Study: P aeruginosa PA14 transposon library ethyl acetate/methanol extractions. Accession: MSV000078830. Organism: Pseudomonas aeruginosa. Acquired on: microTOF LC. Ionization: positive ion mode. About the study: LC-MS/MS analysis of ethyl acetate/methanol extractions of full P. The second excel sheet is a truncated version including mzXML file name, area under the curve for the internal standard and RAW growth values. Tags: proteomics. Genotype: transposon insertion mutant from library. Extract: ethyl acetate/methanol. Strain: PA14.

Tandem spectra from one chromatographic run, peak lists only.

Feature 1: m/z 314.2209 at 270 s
Top: 159.0717 184.0772 | High: 158.0676 172.0768 185.0803 196.0770 216.1097 | Mid: 130.0681 156.0849 160.0753 162.0586 174.0617 188.0667 189.0733 197.0895 212.1179 224.0999 296.2019

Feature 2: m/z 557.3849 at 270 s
Top: 270.1884 | High: 272.2020 288.2003 | Mid: 271.1935 284.2020 | Low: 159.0692 160.0757 273.2083 285.2074 286.1841 289.1956

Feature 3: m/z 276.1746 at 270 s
Top: 274.1875 | High: 175.0655 273.2068 | Mid: 160.0760 | Low: 146.0633 147.0702 159.0692 172.0817 173.0839 176.0707 188.0722 202.0930

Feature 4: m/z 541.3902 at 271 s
Top: 270.1885 | High: 272.2036 | Mid: 271.1912 | Low: 273.2072

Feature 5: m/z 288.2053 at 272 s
Top: 159.0706 | High: 175.0649 186.0880 | Mid: 162.0575 172.0790 188.0737 286.1864 | Low: 144.0472 146.0627 147.0686 158.0622 160.0736 173.0830 176.0698 187.0874 200.1073 214.1223 270.1876

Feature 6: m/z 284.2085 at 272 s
Top: 159.0705 284.2044 | High: 175.0626 184.0784 186.0606 | Mid: 146.0652 160.0694 172.0766 174.0592 176.0743 185.0890 188.0707 198.0951 200.0741 202.0899 | Low: 201.0842 212.1128 214.0905

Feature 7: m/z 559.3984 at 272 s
Top: 272.2036 | High: 288.1982 | Mid: 270.1875 273.2062 | Low: 271.1920 289.2041

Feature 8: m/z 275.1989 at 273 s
Top: 273.2094 | High: 272.2053 | Mid: 159.0708 160.0744 | Low: 172.0782 173.0834

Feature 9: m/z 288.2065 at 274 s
Top: 159.0711 | High: 186.0923 | Mid: 162.0576 172.0786 175.0658 188.0728 | Low: 130.0669 144.0473 147.0694 158.0627 160.0732 173.0830 176.0685 187.0945 214.1235 270.1873 286.1850

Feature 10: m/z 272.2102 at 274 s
Top: 159.0710 | High: 172.0785 270.1879 | Mid: 160.0747 184.0776 | Low: 168.0826 173.0847 175.0672 185.0834 186.0870

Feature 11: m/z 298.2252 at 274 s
Top: 159.0702 172.0782 | Mid: 160.0761 173.0877 184.0775 185.0850 186.0938 198.0940 199.0945 296.2019 | Low: 130.0665 158.0619 177.0480 183.0700 200.1050 202.0835 210.0961 212.1142

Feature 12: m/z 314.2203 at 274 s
Top: 159.0709 | High: 172.0781 184.0780 | Mid: 158.0690 160.0804 162.0538 173.0845 175.0664 185.0849 196.0760 198.0934 199.1053 224.1129 296.2035 | Low: 174.0604 188.0789 189.0682 312.1944

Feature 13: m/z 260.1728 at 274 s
Top: 175.0637 | Mid: 146.0583 147.0701 186.0524 188.0698 258.1467 | Low: 98.0077 134.0525 158.0658 159.0771 162.0574 176.0664 177.0765 187.0561 187.1828 189.0749 200.1068 258.3094

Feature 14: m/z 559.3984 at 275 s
Top: 272.2044 288.1975 | Mid: 270.1891 273.2077 289.2080 | Low: 123.0700 160.0755 162.0574 186.0595 202.0926 221.0946 239.0840 269.2002 271.1864 283.1478 286.1805 299.2218 417.3660

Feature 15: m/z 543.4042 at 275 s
Top: 288.1974 | Mid: 269.1464 272.2000 289.1997 | Low: 160.0755 181.1111 185.1217 204.0727 255.1887 260.1669 268.1748 270.2140 286.1790 299.2108 310.1758 314.2124 382.1501 402.2314

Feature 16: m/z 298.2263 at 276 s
Top: 159.0712 172.0783 | High: 173.0834 | Mid: 160.0753 186.0924 198.0947 296.2047 | Low: 145.0577 146.0626 158.0629 174.0838 183.0704 184.0773 185.0867 196.0827 199.1000 210.0928

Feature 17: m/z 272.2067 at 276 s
Top: 270.1888 | High: 159.0703 172.0762 184.0775 186.0603 | Mid: 146.0596 160.0759 175.0656 185.0854 | Low: 158.0577 168.0898 173.0830 188.0732 198.1012 200.1031 202.0909 230.1221 239.9717

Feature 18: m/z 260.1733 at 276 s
Top: 175.0632 | High: 146.0602 | Mid: 176.0725 184.0746 186.0560 188.0645 258.1530 | Low: 130.0751 147.0649 147.8741 148.0713 157.0816 158.0657 159.0521 187.1042 189.0798 195.0777 200.1039

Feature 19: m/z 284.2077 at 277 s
Top: 175.0643 | High: 159.0706 186.0590 284.2036 | Mid: 146.0614 147.0706 172.0784 174.0562 184.0774 188.0713 200.0739 | Low: 158.0609 162.0544 176.0721 185.0787 198.0919 202.0893 214.1209

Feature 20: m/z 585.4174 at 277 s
Top: 298.2193 | High: 288.1983 299.2209 | Mid: 289.1985 296.2036 | Low: 178.0361 272.1977 300.2020 325.1753

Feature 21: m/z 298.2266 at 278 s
Top: 159.0706 172.0788 | Mid: 160.0741 173.0840 296.2012 | Low: 158.0607 183.0665 184.0768 185.0840 186.0936 196.0753 198.0928 199.1022 210.0935

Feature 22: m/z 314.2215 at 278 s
Top: 159.0709 172.0771 | High: 160.0728 175.0640 184.0757 | Mid: 158.0636 162.0558 173.0802 176.0718 185.0793 186.0894 188.0707 198.0970 202.0889 210.0917 212.1115 216.1027 296.2035

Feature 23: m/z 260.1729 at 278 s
Top: 175.0637 | Mid: 146.0633 147.0745 176.0652 186.0502 188.0709 | Low: 120.0482 133.0800 148.0911 159.0609 162.0653 173.1292 189.0885 190.0978 208.0526 218.1285 246.1225 258.1440

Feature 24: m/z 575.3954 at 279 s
Top: 288.1970 | High: 289.1993 | Mid: 286.1821 287.1823 | Low: 159.0689 195.0598 206.0532 216.1039 233.1000 288.0522 290.2010 298.2124 299.1113 314.2108 361.7337

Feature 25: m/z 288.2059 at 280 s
Top: 175.0659 | High: 286.1872 | Mid: 147.0707 176.0706 186.0571 188.0742 | Low: 146.0618 159.0696 189.0797 202.0884

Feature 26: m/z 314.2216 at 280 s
Top: 159.0703 | High: 160.0779 172.0788 | Mid: 158.0624 162.0596 174.0604 175.0657 176.0681 184.0786 186.0917 188.0730 196.0796 198.0932 202.0892 210.0943 212.1087 216.1049 296.2053

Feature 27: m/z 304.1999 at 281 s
Top: 175.0651 302.2079 | Mid: 159.0697 160.0754 174.0614 176.0685 178.1297 186.0911 188.0767 202.0847 230.1221 285.1568 | Low: 132.0453 146.0610 153.0496 156.0368 162.0565 178.0616

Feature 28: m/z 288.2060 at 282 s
Top: 175.0659 | High: 186.0586 188.0742 286.1867 | Mid: 146.0627 147.0706 176.0694 | Low: 159.0715 187.0606 189.0805 202.0902

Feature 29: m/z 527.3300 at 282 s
Top: 527.3245 | High: 211.1376 357.1933 381.2593 | Mid: 249.1818 281.7978 288.1945 298.2191 319.1006 359.1924 382.2642 | Low: 170.0566 242.1686 304.2148 314.2189 420.1700 423.1803 524.2521

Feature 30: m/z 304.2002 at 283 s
Top: 175.0661 302.2119 | High: 159.0676 | Mid: 162.0596 172.0792 178.0561 188.0764 202.0854 | Low: 130.0315 153.1285 158.0657 176.0729 186.0916 187.0921 198.0893 225.1790 286.1802 301.2167

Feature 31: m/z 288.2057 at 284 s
Top: 175.0660 | High: 186.0582 286.1860 | Mid: 146.0621 147.0703 176.0691 188.0734 | Low: 172.0815 174.0603 187.0610 189.0792 201.0784 202.0894

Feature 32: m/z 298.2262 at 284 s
Top: 159.0712 172.0786 | High: 296.2041 | Mid: 160.0756 173.0843 184.0763 | Low: 158.0623 183.0712 185.0841 186.0912 196.0775 198.0939 199.1012 210.0942 212.1095

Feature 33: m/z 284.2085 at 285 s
Top: 186.0578 | High: 175.0644 | Mid: 159.0686 184.0771 188.0744 201.0825 | Low: 132.0452 146.0633 147.0690 172.0784 174.0592 176.0727 185.0845 187.0595 198.0927 200.0730 202.0881 214.0874

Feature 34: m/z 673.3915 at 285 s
Top: 315.1075 381.2579 | Mid: 153.1173 169.0523 187.0605 210.0615 211.1315 287.2161 288.2000 314.2120 316.1130 333.1116 334.1205 357.1773 382.2628 481.2020 503.2411 527.3190

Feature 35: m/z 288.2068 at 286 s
Top: 175.0660 | High: 188.0736 | Mid: 147.0707 176.0706 186.0577 286.1864 | Low: 146.0623 189.0784 202.0884

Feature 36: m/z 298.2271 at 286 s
Top: 159.0707 172.0785 | Mid: 160.0736 173.0842 | Low: 130.0676 146.0592 158.0631 184.0779 185.0841 186.0930 198.0933 199.1019 200.1095 212.1064 296.2022

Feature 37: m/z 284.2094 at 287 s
Top: 186.0576 | High: 175.0666 | Mid: 146.0606 188.0754 | Low: 147.0689 159.0721 172.0792 174.0569 184.0768 185.0858 187.0598 189.0809 198.0937 200.0732 201.0810 202.0853

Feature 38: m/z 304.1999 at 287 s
Top: 302.2135 | High: 175.0668 | Mid: 147.0710 158.0576 159.0726 162.0553 172.0740 176.0685 186.0941 202.0845 216.0998 | Low: 92.0619 134.0596 173.0788 178.0592 198.0936 213.0746 301.2309

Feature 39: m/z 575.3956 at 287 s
Top: 288.1981 | Mid: 286.1835 289.2020 | Low: 287.1879

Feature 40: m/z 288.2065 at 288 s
Top: 175.0661 | High: 186.0569 188.0732 286.1884 | Mid: 146.0621 147.0693 176.0691 | Low: 159.0701 172.0788 174.0594 187.0605 189.0777 202.0895

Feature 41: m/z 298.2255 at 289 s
Top: 159.0702 296.2025 | High: 172.0776 184.0767 210.0920 | Mid: 145.0524 146.0620 160.0770 173.0817 175.0655 183.0723 185.0842 196.0788 197.0799 198.0942 211.0986 | Low: 174.0616 186.0912

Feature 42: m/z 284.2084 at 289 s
Top: 186.0567 | High: 175.0652 | Mid: 159.0706 172.0779 184.0769 188.0720 | Low: 146.0606 147.0707 160.0782 174.0583 185.0836 187.0595 189.0812 200.0737 202.0874 214.0892

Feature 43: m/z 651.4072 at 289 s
Top: 153.1296 171.1410 | High: 135.1182 | Mid: 85.0282 129.0586 153.0567 154.1317 172.1469 239.0918 | Low: 83.0552 97.0633 107.0889 111.0506 130.0605 189.1527 257.0990 275.1141 341.2749

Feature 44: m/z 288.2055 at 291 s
Top: 175.0655 186.0572 286.1854 | High: 188.0735 | Mid: 146.0615 147.0702 176.0680 187.0599 | Low: 148.0742 159.0728 174.0567 189.0788 200.0731 201.0781 202.0872

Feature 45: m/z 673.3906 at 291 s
Top: 315.1053 673.3814 | High: 381.2610 503.2479 | Mid: 211.1307 316.1052 333.1237 382.2623 527.3191 | Low: 85.0281 98.9752 169.0439 212.1380 213.0837 239.0835 317.1335 357.1886 528.3305

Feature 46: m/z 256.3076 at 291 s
Top: 159.0689 | High: 132.0670 184.0821 185.0867 186.0470 189.0707

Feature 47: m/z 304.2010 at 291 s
Top: 175.0641 302.2138 | High: 159.0712 301.2336 | Mid: 146.0600 162.0541 176.0649 186.0939 188.0767 202.0895 | Low: 161.0600 172.0878 201.0757 212.2437 214.0935 216.1090 222.9937 270.1925

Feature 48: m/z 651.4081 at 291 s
Top: 153.1295 171.1413 | Mid: 135.1192 154.1346 189.1501 | Low: 95.0891 97.0659 111.0508 136.1264 159.0607 171.0650 172.1432 239.0959 257.1081 293.1242 314.2029 345.2091 370.2689

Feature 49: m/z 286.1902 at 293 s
Top: 186.0576 | High: 175.0652 | Mid: 146.0626 187.0614 188.0722 | Low: 147.0681 174.0571 176.0689 189.0778 200.0724 201.0818 202.0878

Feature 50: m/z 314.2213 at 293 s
Top: 175.0645 | High: 159.0692 184.0763 188.0741 198.0947 312.2300 | Mid: 146.0620 147.0668 160.0731 162.0583 172.0781 174.0574 176.0712 186.0664 189.0772 202.0844 | Low: 183.0686 197.0831

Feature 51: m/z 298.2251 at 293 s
Top: 159.0696 184.0764 | High: 172.0778 185.0857 296.2026 | Mid: 160.0774 173.0813 183.0710 186.0901 210.0959 | Low: 147.0688 168.0804 196.0787 197.0855 198.0981 199.1072 212.1036 214.1176

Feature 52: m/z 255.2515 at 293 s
Top: 130.1621 | Mid: 117.1052 131.1603 156.1480 177.0336 185.0952 186.0547 | Low: 83.0822 158.0894 199.1039 223.1364 239.1820 240.2774 242.1682

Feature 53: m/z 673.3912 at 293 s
Top: 381.2563 | High: 315.1061 503.2496 | Mid: 211.1347 382.2633 527.3161 | Low: 85.0305 171.0052 171.1469 193.0794 208.0522 286.1797 317.1220 333.1123 357.2096 433.1768 504.2560 528.3099

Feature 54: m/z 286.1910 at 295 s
Top: 186.0584 | High: 175.0657 | Mid: 187.0603 188.0716 | Low: 146.0624 147.0701 174.0577 176.0684 189.0774 200.0747 201.0797 202.0879 214.0880

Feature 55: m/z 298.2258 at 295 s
Top: 159.0704 184.0778 | High: 172.0767 185.0827 296.2011 | Mid: 160.0750 168.0835 173.0811 186.0934 198.0961 210.0942 | Low: 145.0580 183.0694 187.0955 197.0859 211.1000 212.1110 224.1059

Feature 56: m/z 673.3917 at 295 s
Top: 381.2645 | High: 315.1106 | Mid: 211.1359 261.1238 316.1191 333.1170 382.2700 503.2472 504.2404 527.3173 528.3408 | Low: 203.0813 286.1758 345.1150 357.1810 379.2398 427.2945 485.2463

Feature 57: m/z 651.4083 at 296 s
Top: 153.1303 171.1408 | Mid: 135.1180 154.1329 189.1509 | Low: 83.0476 85.0273 95.0892 107.0898 111.1206 129.0583 171.0657 172.1442 201.0814 213.0770 257.1099 275.1112 293.1244

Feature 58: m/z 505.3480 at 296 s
Top: 153.1293 | High: 135.1209 171.1406 | Low: 83.0838 85.0330 97.0597 102.1133 107.0868 111.1211 113.0984 154.1276 189.0097 210.2280 303.2040 313.2752 315.1394 342.2672 346.1103

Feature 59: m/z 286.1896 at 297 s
Top: 186.0583 | High: 175.0657 | Mid: 146.0621 187.0610 188.0721 200.0750 | Low: 147.0697 174.0572 176.0700 189.0789 201.0798 202.0880 203.0919

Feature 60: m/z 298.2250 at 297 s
Top: 159.0699 184.0789 | High: 172.0789 185.0849 296.2058 | Mid: 160.0786 168.0835 173.0867 183.0718 186.0912 198.0930 210.0957 211.1020 | Low: 145.0514 170.0687 174.0869 196.0838 212.1073

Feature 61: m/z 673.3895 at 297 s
Top: 381.2625 | High: 315.1095 527.3170 | Mid: 211.1312 316.1113 382.2683 503.2549 528.3244 | Low: 85.0284 99.0517 153.0342 227.0965 288.1899 333.1234 357.1787 504.2649 505.2616 670.3999

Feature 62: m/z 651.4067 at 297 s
Top: 153.1308 171.1414 | High: 135.1195 | Mid: 189.1504 239.0950 | Low: 85.0318 111.0539 147.0663 154.1348 171.0690 172.1482 201.0788 213.0749 257.1044 275.1155 293.1266

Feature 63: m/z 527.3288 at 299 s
Top: 357.1915 381.2605 527.3217 | High: 211.1310 | Mid: 159.0671 288.1895 291.7278 351.3358 358.1950 | Low: 143.1077 183.0980 198.0984 270.1931 298.2165 314.2124 329.1530 331.1682 382.2680

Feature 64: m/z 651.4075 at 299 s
Top: 153.1293 171.1400 | Mid: 135.1212 154.1334 189.1500 201.0728 239.0919 275.1065 | Low: 71.0506 83.0534 111.0473 129.0559 185.0298 199.1722 208.0620 231.0856 314.1785 341.2658

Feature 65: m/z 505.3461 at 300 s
Top: 153.1295 | High: 135.1209 171.1427 | Mid: 93.0739 | Low: 81.0695 95.0893 101.0598 111.0851 112.1245 125.1006 136.1267 154.1306 172.1456 222.8609 231.1289 268.1643 301.1433 483.2602

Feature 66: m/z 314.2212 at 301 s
Top: 159.0701 175.0648 | High: 172.0771 188.0729 312.2327 | Mid: 146.0622 160.0752 162.0566 174.0572 176.0685 184.0782 186.0789 189.0782 198.0926 | Low: 147.0705 158.0620 173.0829 202.0881

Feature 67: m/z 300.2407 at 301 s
Top: 298.2185 | High: 159.0705 184.0773 | Mid: 172.0781 185.0855 | Low: 160.0733 173.0858 186.0905 198.0929

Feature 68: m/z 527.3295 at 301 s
Top: 357.1914 381.2607 | High: 211.1339 | Mid: 316.2378 358.1932 382.2671 | Low: 117.0916 170.0982 187.0617 203.0177 236.1657 256.1318 272.1872 325.1407 379.2397 386.2978 401.1579 425.0574

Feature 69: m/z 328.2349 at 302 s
Top: 326.2456 | High: 172.0764 | Mid: 159.0692 173.0874 175.0631 186.0916 196.0760 200.1053 226.1200 325.2296 | Low: 69.0713 158.0634 160.0781 162.0572 163.0486 184.0737 202.0898 310.2140

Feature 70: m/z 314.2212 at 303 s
Top: 175.0663 | High: 159.0701 172.0768 188.0736 | Mid: 146.0623 147.0706 162.0564 174.0573 176.0703 184.0760 186.0894 189.0788 198.0912 202.0860 312.2287 | Low: 158.0596 160.0717 200.0722

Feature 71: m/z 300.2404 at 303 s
Top: 298.2191 | High: 159.0706 | Mid: 172.0787 184.0787 185.0845 | Low: 160.0752 173.0813 186.0904

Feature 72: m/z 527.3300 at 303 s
Top: 211.1309 357.1891 381.2608 | Mid: 169.0476 212.1361 229.1399 358.1916 382.2669 525.2924 | Low: 183.0703 191.0251 230.1124 289.1640 313.0833 314.2220 381.1568 386.2352 507.2874

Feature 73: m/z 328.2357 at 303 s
Top: 326.2488 | High: 172.0788 | Mid: 146.0632 158.0626 159.0667 188.0732 | Low: 160.0759 173.0832 175.0662 176.0755 183.0634 184.0770 198.0893 200.1071 213.1212 214.1228 216.1029 254.1566

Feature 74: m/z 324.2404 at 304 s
Top: 172.0772 | High: 159.0693 198.0932 | Mid: 126.0576 173.0825 183.0666 184.0759 185.0838 186.0981 199.1020 | Low: 148.0291 160.0697 168.0759 182.0988 200.1112 224.1049 240.1395 322.2460
